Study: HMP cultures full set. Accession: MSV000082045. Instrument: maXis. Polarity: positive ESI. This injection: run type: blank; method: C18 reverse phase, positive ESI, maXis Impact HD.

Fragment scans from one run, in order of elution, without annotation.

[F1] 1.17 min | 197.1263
mass/charge	RelativeIntensity
197.1270	100
169.1337	14
98.0590	12
173.0309	9
100.0747	8
170.1437	6
180.0933	6
101.0587	6
143.9982	6
177.9306	6
106.9886	5
153.0071	5
173.1110	3

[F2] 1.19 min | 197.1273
mass/charge	RelativeIntensity
197.1258	100
124.1100	15
157.9758	9
143.9928	8
149.9848	8
167.1205	8
124.0711	8
116.9745	7
125.1066	7
126.9644	6
98.9898	5
120.0306	5
172.9995	5
195.0382	3

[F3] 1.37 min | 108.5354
mass/charge	RelativeIntensity
87.0029	100
96.0086	53
105.0146	6
77.9967	5

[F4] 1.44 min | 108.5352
mass/charge	RelativeIntensity
87.0032	100
96.0076	78
86.0070	15
97.0279	11
77.9961	10
105.0144	8
85.9705	6

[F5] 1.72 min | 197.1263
mass/charge	RelativeIntensity
197.1290	100
187.1214	17
141.1389	15
169.1360	14
154.0701	12
134.9345	12
106.9932	10
112.0251	10
133.9361	10
111.9809	8
126.9333	8
98.0585	7
176.9790	6
81.0445	5
124.1091	4

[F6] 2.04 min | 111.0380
mass/charge	RelativeIntensity
87.0034	100
96.0069	74
97.0271	46
88.0233	25
97.0105	22
105.0136	21
79.0143	17
99.0125	16
97.0921	12
77.9898	8
109.0362	8
93.9906	5
97.9178	4

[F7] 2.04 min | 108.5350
mass/charge	RelativeIntensity
87.0041	100
77.9966	24
96.0046	18

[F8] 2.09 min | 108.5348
mass/charge	RelativeIntensity
96.0073	100
87.0028	80
88.0207	26
105.0103	19
107.0181	16
97.0257	12

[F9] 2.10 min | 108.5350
mass/charge	RelativeIntensity
96.0078	100
87.0029	80
97.0275	9
77.9976	9
88.0204	9
99.0133	9
99.9477	6
90.9470	5

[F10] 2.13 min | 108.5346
mass/charge	RelativeIntensity
87.0027	100
96.0074	40
97.0285	15
77.9971	9
82.9952	6
105.0129	6
99.0156	5

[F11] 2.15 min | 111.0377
mass/charge	RelativeIntensity
96.0075	100
87.0029	93
99.0121	65
88.0226	46
97.0281	19
87.0245	13
88.0804	13
95.0208	9
95.0640	9

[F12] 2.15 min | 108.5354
mass/charge	RelativeIntensity
87.0021	100
96.0072	44
105.0173	12
86.0074	11
77.9970	10
76.9952	9
95.0094	9
90.9483	7
88.0190	7
95.9629	5

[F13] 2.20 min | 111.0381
mass/charge	RelativeIntensity
96.0079	100
87.0037	82
88.0213	57
79.0160	53
77.9940	31
97.0278	30
88.0026	25
97.0105	16
99.0098	13
90.9492	10
98.0164	7
98.9156	7
105.1047	6

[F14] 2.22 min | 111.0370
mass/charge	RelativeIntensity
87.0028	100
96.0070	71
79.0151	29
88.0218	29
97.0239	24
91.0263	8
99.0143	7
87.0602	5

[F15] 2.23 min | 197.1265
mass/charge	RelativeIntensity
197.1275	100
131.9720	21
98.0546	18
113.9601	17
113.0688	16
169.1299	15
164.0682	9
84.9576	9
102.9498	8
134.9844	7
138.9584	7
175.9923	7
148.9726	7
150.0913	6
154.9874	6
126.0030	5
154.9741	5
173.0082	5

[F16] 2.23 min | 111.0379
mass/charge	RelativeIntensity
87.0024	100
88.0215	83
96.0084	54
79.0157	21
105.0114	20
87.1060	8
97.0258	7
86.9267	5
88.9472	4

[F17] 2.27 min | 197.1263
mass/charge	RelativeIntensity
197.1260	100
131.9712	17
158.0044	13
98.0599	8
137.0727	8
157.9859	7
141.1416	7
176.0103	7
84.0791	6
84.9554	6
158.9693	6
170.1340	6
113.0527	6
110.0082	5
120.9756	5
178.1272	5
156.0764	5
97.0502	4

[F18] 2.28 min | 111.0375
mass/charge	RelativeIntensity
87.0031	100
96.0070	79
88.0230	61
97.0276	44
79.0167	35
88.0014	13
100.0300	11
105.0119	10

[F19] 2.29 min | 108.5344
mass/charge	RelativeIntensity
96.0081	100
87.0034	79
105.0138	33
90.1145	18
78.0009	15
99.9439	14
88.0291	9
95.0106	9

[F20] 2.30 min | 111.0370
mass/charge	RelativeIntensity
96.0064	100
87.0033	53
99.0098	29
77.9976	23
79.0173	10
97.0061	10
97.0270	9
84.0390	8
105.0143	8
89.9369	6

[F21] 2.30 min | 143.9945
mass/charge	RelativeIntensity
88.0199	100
97.0280	29
79.0198	27
122.0434	14
101.0288	12
102.9669	12
84.9560	11
120.9750	10

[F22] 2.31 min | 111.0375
mass/charge	RelativeIntensity
87.0028	100
96.0071	66
88.0208	51
97.0276	45
79.0172	41
99.0129	18
105.0128	9
77.9975	7
79.0007	7
96.9846	6
100.0304	6
99.9450	5
96.1014	5
107.0137	5

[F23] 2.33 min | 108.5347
mass/charge	RelativeIntensity
87.0027	100
96.0059	46
105.0147	16
99.9790	11
77.9987	10
90.9382	9
95.0100	7

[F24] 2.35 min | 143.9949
mass/charge	RelativeIntensity
88.0224	100
97.0265	51
111.0377	24
79.0149	14
100.0278	12
109.0352	9
117.0546	6
91.0191	5
120.0172	5
99.0335	5
110.9741	4

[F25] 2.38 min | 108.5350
mass/charge	RelativeIntensity
87.0032	100
96.0086	38
96.0472	9
86.0077	8

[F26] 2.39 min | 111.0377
mass/charge	RelativeIntensity
96.0069	100
87.0039	99
97.0253	56
77.9990	19
79.0180	12
88.0224	11
99.0117	10
105.0138	10
96.0328	10
95.9103	6
78.0276	4

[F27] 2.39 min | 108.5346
mass/charge	RelativeIntensity
87.0017	100
96.0071	87
86.0045	15
88.0194	10
77.0579	5

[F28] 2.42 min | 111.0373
mass/charge	RelativeIntensity
87.0028	100
96.0077	62
88.0233	54
97.0261	30
79.0154	11
99.0118	8
77.9964	7
106.0157	6
80.0206	6
105.0060	5
94.0257	5

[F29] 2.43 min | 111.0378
mass/charge	RelativeIntensity
96.0072	100
87.0024	88
88.0206	86
97.0261	47
105.0131	30
99.0140	26
88.0052	16
79.0167	14
100.0257	8
97.0046	7
111.0353	7
88.0965	4

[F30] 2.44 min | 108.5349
mass/charge	RelativeIntensity
87.0019	100
96.0075	57
95.0118	29
90.9480	15
95.8864	5

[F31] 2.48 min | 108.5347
mass/charge	RelativeIntensity
87.0014	100
86.0052	15
86.9226	10
83.9164	8

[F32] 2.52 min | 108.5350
mass/charge	RelativeIntensity
96.0082	100
87.0037	55
105.0129	12
86.0009	12
77.0010	9
80.0462	6

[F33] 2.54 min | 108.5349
mass/charge	RelativeIntensity
87.0028	100
96.0079	67
77.9982	10
97.0243	7
95.0076	6
87.0617	6
105.0128	5

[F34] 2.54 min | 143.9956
mass/charge	RelativeIntensity
88.0226	100
97.0278	36
120.0461	34
100.0294	30
111.0376	27
109.0346	26
122.0219	21
79.0175	18
101.0306	16
116.9603	16
129.0257	15
110.0370	14
120.0253	13
88.9287	11
105.0529	11
115.0605	11
87.9525	9
102.9679	9

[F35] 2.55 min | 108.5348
mass/charge	RelativeIntensity
96.0080	100
87.0031	81
95.0102	38
77.9978	16
97.0090	12
82.9952	11
104.0147	10
77.0115	10
105.0149	8

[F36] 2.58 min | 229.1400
mass/charge	RelativeIntensity
229.1385	100
152.0655	11
196.0773	10
218.0731	8
204.9680	8
97.9858	8
127.9086	7
142.9890	6
143.0394	6
163.9369	6
181.9501	6
181.0902	6
169.0734	6
90.8967	5
118.9377	5
186.9453	5
223.0208	4

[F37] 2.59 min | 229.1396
mass/charge	RelativeIntensity
229.1416	100
84.9593	13
181.0958	13
177.0141	8
123.0829	7
205.0195	7
100.9895	7
142.0858	6
190.9866	6
206.0275	6
205.9680	6
162.0024	5
186.0926	5
97.9882	4
153.0936	4
210.9842	4
206.0054	4
143.0137	3

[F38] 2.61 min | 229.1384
mass/charge	RelativeIntensity
229.1403	100
181.0980	30
186.9545	15
155.9724	13
175.0738	12
181.9386	10
190.9607	10
214.9174	10
209.9967	9
120.0702	8
205.0083	8
184.9667	8
137.0542	6
168.9583	6
159.0016	5

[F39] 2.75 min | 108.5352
mass/charge	RelativeIntensity
87.0027	100
96.0083	97
77.9954	12
105.0086	12
90.9447	9
104.0163	6

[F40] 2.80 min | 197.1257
mass/charge	RelativeIntensity
197.1267	100
100.0716	15
113.0698	15
157.0148	12
169.1384	12
154.0722	11
138.0630	8
168.9881	7
136.9316	6
181.0158	6
153.0632	6
164.0653	5
165.0609	5
173.0901	5
192.0155	3

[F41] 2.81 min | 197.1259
mass/charge	RelativeIntensity
197.1276	100
174.0584	13
126.1193	12
149.9906	11
145.0569	9
184.0147	8
156.9632	7
140.9499	6
157.9961	6
169.1305	6
182.1202	6
141.1357	5
139.1182	4

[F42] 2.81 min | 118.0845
mass/charge	RelativeIntensity
118.0844	100
96.5044	13
87.5244	12
92.0563	9
97.3600	5

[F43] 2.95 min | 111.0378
mass/charge	RelativeIntensity
87.0031	100
88.0224	92
96.0082	62
97.0272	53
79.0165	27
77.9977	22
97.0087	14
83.9968	12
79.0343	11
99.0099	11
90.9456	10
97.1038	10
105.0128	8
100.0124	7
109.0371	7
80.0072	7
99.9453	7
108.9570	6

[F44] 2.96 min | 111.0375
mass/charge	RelativeIntensity
87.0023	100
96.0087	61
97.0265	49
105.0126	29
88.0187	23
77.9986	12
106.0311	10
97.0054	10
111.0399	9

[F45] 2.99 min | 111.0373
mass/charge	RelativeIntensity
87.0029	100
88.0216	85
96.0088	66
97.0272	59
105.0100	18
99.0116	17
78.0046	10
99.0253	9
79.0171	8
96.9584	8
104.9888	8
86.9824	8
106.0125	6
99.9427	5

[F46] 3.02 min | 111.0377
mass/charge	RelativeIntensity
87.0020	100
88.0221	73
96.0071	66
97.0277	60
99.0081	11
79.0169	10
78.0003	8
91.0273	7
100.0279	6
82.9899	5

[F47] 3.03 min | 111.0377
mass/charge	RelativeIntensity
87.0030	100
96.0082	71
97.0278	39
88.0215	25
105.0131	21
99.0133	13
98.0272	8

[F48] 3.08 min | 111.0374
mass/charge	RelativeIntensity
96.0074	100
87.0023	88
97.0274	80
88.0203	73
77.9997	21
105.0132	14
108.0149	10
87.9930	10
79.0160	9
99.0105	9
97.1278	4

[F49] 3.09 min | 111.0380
mass/charge	RelativeIntensity
87.0021	100
96.0079	86
88.0230	48
97.0275	46
79.0168	38
105.0118	13
106.0141	7
106.0315	7
96.9974	7
98.0182	7
91.0238	5
99.0127	5
77.9977	5

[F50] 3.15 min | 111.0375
mass/charge	RelativeIntensity
87.0024	100
96.0078	93
88.0207	55
99.9483	9
97.0245	7
92.0474	5

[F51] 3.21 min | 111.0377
mass/charge	RelativeIntensity
96.0079	100
87.0030	91
88.0218	78
79.0162	46
97.0268	28
77.9976	12
91.0266	7
89.0158	7
90.9834	6
100.0079	6
107.0250	6
92.9454	6
99.0125	5

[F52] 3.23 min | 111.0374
mass/charge	RelativeIntensity
88.0221	100
96.0087	90
87.0026	81
97.0274	46
105.0144	22
79.0154	21
99.0126	16
89.0000	9
108.0394	8
98.0072	7

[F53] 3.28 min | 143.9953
mass/charge	RelativeIntensity
84.9578	100
122.0164	86
88.0201	68
79.0166	50
102.9664	50
121.0340	47
110.0328	45
129.1035	44
89.0110	42
97.0266	41
124.9431	38
120.0233	35
122.9545	26
101.0180	17

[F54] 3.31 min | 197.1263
mass/charge	RelativeIntensity
197.1264	100
190.9512	13
156.9593	10
134.0130	10
110.0601	8
164.0738	8
154.9881	8
125.0011	7
176.0125	7
194.0792	6
115.9578	6
157.9964	6
90.9786	6
144.9920	6
100.0744	5
169.1342	5
189.0443	5
190.9986	5

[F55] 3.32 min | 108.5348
mass/charge	RelativeIntensity
87.0036	100
96.0056	46
77.9935	22

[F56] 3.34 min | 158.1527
mass/charge	RelativeIntensity
158.1516	100
130.0634	24
125.0037	15
102.0861	9
146.0826	9
126.0471	9
90.9725	6

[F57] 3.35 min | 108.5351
mass/charge	RelativeIntensity
96.0082	100
87.0024	60
105.0196	14
86.0065	13
90.9901	10
99.9458	10
98.0144	9
89.9592	8
79.9403	8

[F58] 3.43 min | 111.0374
mass/charge	RelativeIntensity
87.0021	100
96.0070	88
97.0286	80
88.0216	67
79.0170	34
99.0131	17
105.0120	13
82.9954	9
98.0165	9
92.0234	8
87.0389	8
109.0162	8
77.9984	7
90.0102	7
89.0214	7
99.9418	7
100.0311	6
79.0683	6

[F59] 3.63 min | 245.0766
mass/charge	RelativeIntensity
245.0778	100
98.0613	20
226.1165	19
173.0109	18
227.0900	17
241.0019	16
175.9954	16
200.0140	16
120.0827	14
186.9912	13
177.9769	13
165.9760	12
121.0774	11
120.0679	10
168.9420	9
108.9462	8
194.0408	8
220.9972	7

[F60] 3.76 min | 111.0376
mass/charge	RelativeIntensity
96.0069	100
87.0030	73
88.0207	55
97.0278	41
91.0288	14
97.0097	13
99.0096	11
79.0152	11
108.0371	9
99.9437	9
105.0157	8
